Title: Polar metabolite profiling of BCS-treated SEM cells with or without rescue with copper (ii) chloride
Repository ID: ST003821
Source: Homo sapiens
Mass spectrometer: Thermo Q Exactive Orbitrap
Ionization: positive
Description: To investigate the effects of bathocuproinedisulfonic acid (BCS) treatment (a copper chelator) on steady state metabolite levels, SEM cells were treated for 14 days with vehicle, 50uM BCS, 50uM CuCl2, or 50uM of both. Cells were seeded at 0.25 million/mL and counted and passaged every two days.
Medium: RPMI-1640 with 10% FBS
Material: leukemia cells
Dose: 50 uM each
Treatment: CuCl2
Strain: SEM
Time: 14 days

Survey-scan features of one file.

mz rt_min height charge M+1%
272.185 2.56 1.3e5 - -
386.161 2.56 1.2e5 - -
206.139 2.56 9.1e4 - -
370.167 2.56 9.0e4 - -
222.053 2.56 8.7e4 - -
462.361 2.56 7.0e4 - -
195.088 2.56 6.9e4 - -
181.159 2.56 6.2e4 - -
181.026 2.58 5.3e5 - -
315.174 2.58 2.8e5 - -
172.097 2.58 2.8e5 - -
434.333 2.58 1.2e5 - -
205.097 2.58 9.7e4 - -
186.124 2.58 9.1e4 - -
127.075 2.58 8.8e4 - -
102.091 2.58 7.9e4 - -
261.037 2.61 5.8e5 - -
277.010 2.61 3.6e5 - -
284.112 2.61 1.7e5 - -
195.065 2.61 1.3e5 - -
198.053 2.61 1.1e5 - -
342.117 2.61 1.0e5 - -
227.055 2.64 6.5e5 1 12
239.055 2.64 6.2e5 1 15
144.138 2.64 3.0e5 - -
74.096 2.64 2.5e5 - -
297.107 2.64 2.4e5 - -
126.055 2.64 2.2e5 - -
166.050 2.64 1.9e5 - -
146.118 2.64 7.8e4 - -
208.016 2.66 5.1e5 - -
110.060 2.66 4.3e5 - -
147.092 2.66 2.7e5 - -
210.013 2.66 1.7e5 - -
103.131 2.66 1.4e5 - -
249.037 2.66 1.3e5 - -
215.055 2.66 1.1e5 - -
162.055 2.69 2.1e5 - -
232.081 2.69 1.2e5 - -
299.951 2.69 1.1e5 - -
183.113 2.69 7.6e4 - -
140.034 2.71 2.5e5 - -
98.060 2.71 9.9e4 - -
171.076 2.74 6.8e5 - -
198.076 2.74 3.0e5 - -
127.050 2.74 2.2e5 - -
116.016 2.74 2.0e5 - -
279.047 2.74 9.3e4 - -
89.060 2.76 8.1e5 - -
194.081 2.76 6.6e5 - -
307.045 2.76 1.4e5 - -
523.299 2.76 8.1e4 - -
97.076 2.76 7.5e4 - -
374.362 2.76 7.1e4 - -
143.107 2.76 6.0e4 - -
130.086 2.79 5.1e5 - -
294.054 2.79 2.6e5 - -
138.055 2.79 2.2e5 - -
196.060 2.79 2.1e5 - -
254.108 2.79 2.1e5 - -
165.048 2.79 2.0e5 - -
489.089 2.79 1.5e5 - -
445.381 2.79 1.4e5 - -
120.081 2.79 1.3e5 - -
211.060 2.79 1.2e5 - -
178.050 2.79 1.1e5 - -
182.045 2.79 1.1e5 - -
302.243 2.79 1.1e5 - -
191.081 2.79 1.0e5 - -
332.330 2.79 1.0e5 - -
165.102 2.79 9.5e4 - -
359.370 2.79 8.3e4 - -
403.304 2.79 7.8e4 - -
354.226 2.79 6.9e4 - -
366.074 2.81 2.0e5 - -
569.009 2.81 9.3e4 - -
261.242 2.81 7.9e4 - -
179.107 2.81 6.4e4 - -
568.989 2.84 2.3e5 - -
131.082 2.84 1.6e5 - -
223.096 2.84 1.2e5 - -
136.100 2.84 1.1e5 - -
307.036 2.84 9.5e4 - -
161.107 2.84 8.8e4 - -
86.060 2.86 2.5e5 - -
432.038 2.86 2.2e5 - -
433.029 2.86 8.1e4 - -
155.118 2.86 6.9e4 - -
261.060 2.86 6.7e4 - -
87.104 2.86 6.2e4 - -
144.066 2.89 2.3e5 - -
219.026 2.89 2.1e5 - -
192.069 2.89 2.0e5 - -
155.034 2.89 1.8e5 - -
409.014 2.89 1.8e5 - -
217.107 2.89 1.4e5 - -
136.062 2.89 1.4e5 - -
131.118 2.89 1.3e5 - -
227.066 2.89 9.8e4 - -
251.016 2.89 7.9e4 - -
113.060 2.89 7.7e4 - -
298.096 2.91 5.3e5 - -
307.099 2.91 2.9e5 - -
349.109 2.91 2.8e5 - -
355.004 2.91 2.8e5 - -
184.060 2.91 2.0e5 - -
229.034 2.91 1.3e5 - -
133.076 2.91 1.1e5 - -
157.086 2.91 9.7e4 - -
179.082 2.91 9.1e4 - -
173.081 2.91 8.7e4 - -
282.132 2.91 7.3e4 - -
314.180 2.91 7.2e4 - -
314.341 2.91 6.6e4 - -
355.062 2.94 5.7e5 1 22
208.154 2.94 4.8e5 - -
134.081 2.94 4.2e5 - -
168.066 2.94 3.6e5 - -
140.071 2.94 2.5e5 - -
153.066 2.94 2.5e5 - -
166.086 2.94 2.4e5 - -
190.050 2.94 2.0e5 - -
184.097 2.94 1.3e5 - -
433.145 2.94 1.3e5 - -
157.061 2.94 1.3e5 - -
182.092 2.94 1.1e5 - -
197.092 2.94 1.0e5 - -
139.039 2.94 9.9e4 - -
215.102 2.94 9.8e4 - -
304.299 2.94 9.1e4 - -
202.107 2.94 8.8e4 - -
155.071 2.94 7.9e4 - -
165.066 2.94 7.8e4 - -
230.175 2.94 7.5e4 - -
109.076 2.94 7.1e4 - -
157.049 2.96 2.4e5 - -
324.064 2.96 1.3e5 - -
211.071 2.96 1.1e5 - -
135.055 2.96 9.6e4 - -
537.020 2.96 9.1e4 - -
253.180 2.96 8.6e4 - -
311.178 2.96 8.3e4 - -
268.960 2.96 7.7e4 - -
201.087 2.99 7.9e5 - -
475.073 2.99 6.6e5 1 27
170.117 2.99 2.8e5 - -
180.065 2.99 1.3e5 - -
455.177 2.99 1.0e5 - -
111.092 2.99 8.6e4 - -
419.112 2.99 7.4e4 - -
368.163 2.99 6.8e4 - -
168.077 2.99 5.9e4 - -
444.378 3.01 5.1e5 - -
203.175 3.01 4.1e5 - -
721.502 3.01 4.0e5 - -
128.143 3.01 3.7e5 - -
188.128 3.01 1.7e5 - -
218.081 3.01 1.2e5 - -
174.204 3.01 1.1e5 - -
428.383 3.01 1.1e5 - -
128.953 3.01 8.9e4 - -
146.117 3.01 7.9e4 - -
266.172 3.01 7.7e4 - -
196.126 3.01 7.2e4 - -
255.170 3.01 6.5e4 - -
153.127 3.01 6.1e4 - -
270.148 3.04 1.0e5 - -
693.987 3.04 9.2e4 - -
143.081 3.04 7.7e4 - -
367.092 3.04 6.8e4 - -
90.055 3.06 1.3e5 - -
504.887 3.06 1.2e5 - -
391.960 3.06 8.7e4 - -
286.248 3.09 1.0e5 - -
104.071 3.11 6.8e5 - -
387.104 3.11 1.9e5 - -
102.055 3.11 1.5e5 - -
142.050 3.11 7.2e4 - -
150.055 3.11 6.4e4 - -
167.093 3.14 1.9e5 - -
124.039 3.14 1.2e5 - -
261.121 3.14 9.9e4 - -
251.054 3.14 7.4e4 - -
246.170 3.16 4.3e5 - -
97.040 3.16 1.3e5 - -
229.154 3.16 1.2e5 - -
192.087 3.16 8.7e4 - -
247.021 3.19 7.8e5 - -
262.995 3.19 7.2e5 1 12
761.985 3.19 1.9e5 - -
267.047 3.19 9.3e4 - -
235.154 3.19 9.0e4 - -
328.100 3.19 8.0e4 - -
141.102 3.19 7.9e4 - -
127.112 3.19 7.2e4 - -
156.065 3.21 5.7e5 - -
226.159 3.21 9.5e4 - -
140.082 3.21 9.4e4 - -
213.076 3.21 8.2e4 - -
87.044 3.21 7.5e4 - -
128.071 3.24 3.1e5 - -
157.170 3.24 1.5e5 - -
323.101 3.24 1.2e5 - -
263.096 3.24 9.2e4 - -
412.388 3.24 8.2e4 - -
173.117 3.24 7.6e4 - -
288.047 3.24 7.4e4 - -
674.958 3.26 2.1e5 - -
472.914 3.26 1.9e5 - -
250.093 3.26 1.1e5 - -
215.139 3.26 9.3e4 - -
130.050 3.26 9.3e4 - -
224.055 3.26 8.6e4 - -
279.092 3.26 8.3e4 - -
372.317 3.26 8.0e4 - -
159.113 3.26 7.9e4 - -
208.068 3.26 7.3e4 - -
257.066 3.28 2.5e5 - -
189.066 3.28 1.4e5 - -
148.097 3.28 1.2e5 - -
218.102 3.28 7.8e4 - -
181.086 3.28 7.2e4 - -
139.123 3.28 7.2e4 - -
942.814 3.28 6.7e4 - -
143.107 3.28 6.1e4 - -
498.879 3.31 5.4e5 1 18
219.076 3.31 1.3e5 - -
353.206 3.31 8.0e4 - -
146.081 3.33 1.5e5 - -
282.206 3.33 1.4e5 - -
528.910 3.33 9.9e4 - -
136.087 3.33 9.1e4 - -
631.025 3.33 7.8e4 - -
243.112 3.36 5.8e5 - -
126.055 3.36 5.3e5 - -
662.018 3.36 4.3e5 - -
255.050 3.36 4.2e5 - -
170.045 3.36 3.2e5 - -
97.076 3.36 2.7e5 - -
172.116 3.36 2.5e5 - -
188.092 3.36 1.8e5 - -
187.071 3.36 1.4e5 - -
152.128 3.36 1.3e5 - -
354.335 3.36 1.0e5 - -
235.169 3.36 1.0e5 - -
79.021 3.36 1.0e5 - -
212.103 3.36 9.3e4 - -
664.016 3.36 9.1e4 - -
108.044 3.36 8.7e4 - -
271.081 3.36 8.5e4 - -
477.985 3.36 7.9e4 - -
261.242 3.36 7.3e4 - -
270.103 3.38 5.1e5 - -
250.988 3.38 1.6e5 - -
154.086 3.38 1.4e5 - -
484.253 3.38 1.0e5 - -
294.206 3.38 9.9e4 - -
419.112 3.38 8.0e4 - -
183.076 3.41 1.9e5 - -
438.219 3.41 1.9e5 - -
272.060 3.41 1.8e5 - -
97.652 3.41 1.7e5 - -
112.087 3.41 1.2e5 - -
97.101 3.41 9.2e4 - -
89.079 3.41 6.6e4 - -
910.845 3.43 7.7e5 1 43
599.056 3.43 7.2e5 1 32
532.014 3.43 6.1e5 1 29
283.078 3.43 3.2e5 - -
461.358 3.43 3.0e5 - -
199.108 3.43 2.2e5 - -
185.085 3.43 1.7e5 - -
475.987 3.43 1.6e5 - -
312.125 3.43 1.5e5 - -
160.097 3.43 1.4e5 - -
327.047 3.43 1.4e5 - -
663.021 3.43 1.2e5 - -
627.925 3.43 1.2e5 - -
286.097 3.43 1.1e5 - -
926.820 3.43 1.1e5 - -
240.086 3.43 1.1e5 - -
173.132 3.43 1.0e5 - -
73.065 3.43 1.0e5 - -
284.294 3.43 9.9e4 - -
897.845 3.43 9.9e4 - -
176.092 3.43 8.8e4 - -
211.140 3.43 8.3e4 - -
131.070 3.43 7.0e4 - -
894.846 3.46 7.4e5 1 38
347.144 3.46 2.7e5 - -
518.256 3.46 2.4e5 - -
238.089 3.46 1.8e5 - -
315.070 3.46 1.7e5 - -
139.087 3.46 1.6e5 - -
282.115 3.46 1.3e5 - -
192.138 3.46 1.2e5 - -
500.875 3.46 1.2e5 - -
293.195 3.46 1.1e5 - -
197.154 3.46 8.3e4 - -
908.888 3.46 8.1e4 - -
111.055 3.48 5.9e5 - -
207.074 3.48 4.6e5 - -
502.243 3.48 3.0e5 - -
101.071 3.48 1.8e5 - -
97.101 3.48 1.7e5 - -
396.198 3.48 1.5e5 - -
276.195 3.48 1.5e5 - -
350.156 3.48 1.4e5 - -
134.081 3.48 1.3e5 - -
522.252 3.48 1.1e5 - -
240.142 3.48 9.8e4 - -
181.159 3.48 9.7e4 - -
378.169 3.48 9.5e4 - -
252.159 3.48 8.9e4 - -
225.039 3.50 3.4e5 - -
900.854 3.50 2.5e5 - -
139.050 3.50 2.4e5 - -
204.123 3.50 2.0e5 - -
186.089 3.50 1.9e5 - -
121.076 3.50 1.7e5 - -
386.162 3.50 1.3e5 - -
239.175 3.50 1.2e5 - -
457.977 3.50 1.2e5 - -
356.167 3.50 1.1e5 - -
775.596 3.50 1.0e5 - -
116.107 3.50 9.0e4 - -
601.144 3.50 9.0e4 - -
279.093 3.50 8.3e4 - -
84.508 3.50 8.2e4 - -
71.085 3.50 8.1e4 - -
186.076 3.53 3.3e5 - -
245.065 3.53 2.4e5 - -
97.652 3.53 2.4e5 - -
448.231 3.53 1.9e5 - -
326.105 3.53 1.8e5 - -
194.085 3.53 1.6e5 - -
525.952 3.53 1.3e5 - -
161.096 3.53 1.1e5 - -
87.104 3.53 9.8e4 - -
75.055 3.53 9.7e4 - -
370.166 3.53 9.3e4 - -
200.092 3.53 8.5e4 - -
97.764 3.53 8.2e4 - -
905.889 3.55 5.2e5 1 36
153.066 3.55 3.5e5 - -
134.060 3.55 2.3e5 - -
267.084 3.55 2.1e5 - -
294.115 3.55 2.0e5 - -
121.040 3.55 2.0e5 - -
120.068 3.55 1.9e5 - -
190.107 3.55 1.9e5 - -
269.065 3.55 1.9e5 - -
445.176 3.55 1.8e5 - -
113.107 3.55 1.6e5 - -
161.107 3.55 1.1e5 - -
245.194 3.55 1.0e5 - -
537.192 3.55 1.0e5 - -
198.112 3.55 9.7e4 - -
462.360 3.55 9.4e4 - -
164.143 3.58 2.9e5 - -
219.057 3.58 2.5e5 - -
474.008 3.58 2.4e5 - -
97.101 3.58 2.2e5 - -
681.476 3.58 1.9e5 - -
125.107 3.58 1.7e5 - -
502.004 3.58 1.6e5 - -
154.044 3.58 1.6e5 - -
601.052 3.58 1.4e5 - -
301.089 3.58 1.4e5 - -
314.146 3.58 1.4e5 - -
365.205 3.58 1.4e5 - -
457.302 3.58 1.2e5 - -
218.074 3.58 1.2e5 - -
166.097 3.58 1.2e5 - -
214.071 3.58 1.1e5 - -
441.270 3.58 1.1e5 - -
537.167 3.58 1.0e5 - -
477.367 3.58 9.9e4 - -
302.243 3.58 9.6e4 - -
87.044 3.58 8.8e4 - -
790.554 3.58 8.5e4 - -
131.034 3.60 5.6e5 - -
251.082 3.60 2.7e5 - -
459.992 3.60 1.7e5 - -
254.084 3.60 1.6e5 - -
290.269 3.60 1.6e5 - -
362.156 3.60 1.5e5 - -
235.007 3.60 1.4e5 - -
189.123 3.60 9.6e4 - -
253.179 3.60 8.2e4 - -
173.132 3.60 8.2e4 - -
169.049 3.63 5.5e5 - -
146.117 3.63 2.9e5 - -
127.050 3.63 1.8e5 - -
168.069 3.63 1.4e5 - -
230.175 3.63 1.1e5 - -
684.196 3.63 9.7e4 - -
274.274 3.63 9.6e4 - -
230.139 3.63 7.5e4 - -
270.315 3.65 7.2e5 1 20
